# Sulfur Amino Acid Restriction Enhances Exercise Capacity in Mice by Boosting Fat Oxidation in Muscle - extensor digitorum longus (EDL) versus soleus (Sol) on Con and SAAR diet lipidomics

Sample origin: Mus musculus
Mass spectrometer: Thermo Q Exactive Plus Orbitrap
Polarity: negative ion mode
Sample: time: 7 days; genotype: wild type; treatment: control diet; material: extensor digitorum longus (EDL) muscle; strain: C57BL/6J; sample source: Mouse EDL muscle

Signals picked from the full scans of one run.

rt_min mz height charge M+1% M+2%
14.95 788.661 3.1e5 - - -
14.95 555.535 2.5e5 1 39 -
14.95 728.356 2.1e5 - - -
14.95 930.539 2.1e5 1 55 -
14.95 525.415 1.8e5 - - -
14.95 765.852 1.5e5 - - -
14.95 996.788 1.2e5 - - -
14.95 662.912 9.1e4 - - -
14.98 757.610 4.3e5 - - -
14.98 729.616 4.1e5 - - -
14.98 223.028 3.0e5 - - -
14.98 760.289 2.5e5 1 39 -
14.98 829.536 2.1e5 - - -
14.98 463.452 2.0e5 - - -
14.98 757.647 1.5e5 - - -
14.98 476.338 1.2e5 - - -
14.98 321.210 9.1e4 - - -
14.98 431.228 8.3e4 - - -
15.00 686.271 2.8e5 - - -
15.00 713.290 2.8e5 1 41 -
15.00 635.634 1.5e5 - - -
15.00 789.636 1.3e5 - - -
15.00 789.573 1.1e5 - - -
15.00 473.400 1.1e5 - - -
15.00 301.217 9.3e4 - - -
15.00 858.592 8.4e4 - - -
15.02 645.541 3.3e5 1 43 -
15.02 736.530 2.5e5 - - -
15.02 866.572 2.4e5 - - -
15.02 618.523 2.3e5 1 45 63
15.02 603.572 1.8e5 - - -
15.02 582.548 1.4e5 - - -
15.02 763.265 1.1e5 - - -
15.02 956.849 1.1e5 - - -
15.02 688.268 1.0e5 - - -
15.02 777.698 9.3e4 - - -
15.02 865.671 9.3e4 - - -
15.05 824.541 3.5e5 1 54 -
15.05 848.498 3.4e5 1 50 -
15.05 875.516 2.2e5 - - -
